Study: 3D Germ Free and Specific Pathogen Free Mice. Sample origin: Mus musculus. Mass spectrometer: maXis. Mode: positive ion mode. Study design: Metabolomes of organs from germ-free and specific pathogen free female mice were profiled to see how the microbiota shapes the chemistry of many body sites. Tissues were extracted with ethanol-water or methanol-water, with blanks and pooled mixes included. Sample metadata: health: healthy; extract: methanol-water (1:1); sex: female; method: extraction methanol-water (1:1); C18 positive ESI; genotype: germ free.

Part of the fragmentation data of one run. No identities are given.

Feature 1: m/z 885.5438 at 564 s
184.0718	19
251.1270	13
282.1916	15
284.8056	14
398.3539	13
406.3243	15
437.1940	13
486.4522	15
551.1244	14
564.1642	22
583.1187	14
590.9160	14
603.5366	16
699.5317	100
700.3730	14
700.5429	38
701.6572	18
793.3903	20
832.4116	13
850.4027	13
851.4106	18
851.4551	13

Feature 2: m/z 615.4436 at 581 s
65.9876	8
89.0651	8
97.0990	9
112.0844	10
215.1241	8
227.1302	8
236.9801	7
243.0561	10
245.1120	12
248.0086	7
285.2720	9
323.1490	7
364.8997	7
377.2262	7
387.2520	10
407.3587	7
421.2485	7
446.0414	7
446.4026	8
486.4040	7
543.4895	8
615.4445	100

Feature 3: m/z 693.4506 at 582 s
125.1316	11
183.0950	11
190.1224	12
211.0920	21
213.1053	11
229.1369	15
249.1053	11
258.1559	15
343.1674	15
385.1422	11
387.2517	16
407.1418	11
437.2202	13
439.1284	14
439.1701	12
455.2741	11
506.5467	12
583.4638	12
642.0923	18
649.3206	14
691.4440	22
693.4553	100

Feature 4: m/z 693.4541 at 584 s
87.0486	4
97.1028	4
99.0775	4
140.0707	4
146.1558	4
210.9201	4
211.0920	15
220.1621	4
227.1271	6
352.1479	4
392.3301	4
437.2155	15
438.2161	4
463.3344	4
483.3759	4
505.3482	20
505.4223	4
506.3530	8
661.4371	4
691.4462	18
691.5430	7
693.4533	100

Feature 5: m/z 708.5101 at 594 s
86.0944	13
124.9983	11
175.1490	7
184.0741	100
185.0731	12
186.0768	13
291.2356	7
320.2825	8
422.7801	8
454.2701	7
495.2605	20
496.2729	9
497.2932	9
508.3698	7
551.3299	20
551.9147	7
607.3913	24
608.3850	18
635.0355	8
663.4509	24
664.4476	10
706.5340	8

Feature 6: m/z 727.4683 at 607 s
87.0452	3
200.1204	3
203.1280	2
685.4349	100
685.5485	3
686.4382	49
687.4427	13
727.4651	3

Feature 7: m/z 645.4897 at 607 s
118.0930	12
133.0856	16
139.0795	13
141.0935	11
175.1276	13
181.9454	15
191.0964	11
207.0634	12
255.1304	11
279.1572	11
279.2402	12
294.9409	15
367.1886	11
369.1261	17
415.2514	11
438.4368	14
454.3664	11
474.4390	11
512.3924	10
631.3875	11
643.4271	17
645.4919	100

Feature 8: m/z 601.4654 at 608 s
87.0560	10
97.1008	13
115.0457	10
162.0646	9
169.1967	8
219.2014	9
295.9147	8
301.2317	11
319.2651	10
332.2233	9
359.0786	9
372.1916	8
377.3057	12
388.2259	9
408.2652	11
421.2151	8
423.0407	12
433.3280	10
521.3767	9
576.4119	9
598.4690	10
601.4625	100

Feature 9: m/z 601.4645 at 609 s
152.0833	12
162.0699	10
184.0728	14
200.9538	9
241.1137	8
283.2744	11
284.8155	10
288.1497	13
307.0805	9
313.2666	10
325.0598	8
385.2321	11
386.2706	10
390.3287	8
399.2945	8
417.2515	10
455.3464	8
555.4504	13
559.4021	9
599.4120	10
599.5920	9
601.4618	100

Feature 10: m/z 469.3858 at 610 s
106.0503	12
133.9773	11
137.0572	12
171.1420	14
172.1160	13
175.1124	12
190.9020	13
199.0762	12
201.1684	15
261.1546	12
284.1622	11
338.3429	11
340.1443	10
349.8583	11
381.2246	10
383.4674	14
407.2630	10
421.3022	10
421.4164	13
430.1820	12
466.5173	18
469.3869	100

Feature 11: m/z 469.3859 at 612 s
101.0722	12
107.0804	10
109.1037	12
151.1095	17
165.1237	13
200.1547	12
201.8711	10
215.1012	9
249.0118	9
255.1439	10
277.0862	9
283.1378	9
299.1250	11
299.1594	11
303.1194	11
315.2370	9
327.1317	15
385.3070	10
399.2635	10
422.1187	9
425.2242	12
469.3867	100

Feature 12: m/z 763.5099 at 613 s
101.0700	11
151.1557	10
177.1197	7
184.0753	10
186.1283	8
201.1802	7
233.1765	15
339.2893	17
340.2993	6
363.2347	6
394.2439	7
435.2302	6
621.4841	8
623.5031	50
624.5009	7
624.9120	7
625.2302	7
625.5174	100
626.5261	30
627.5298	9
707.4031	7
760.6362	7
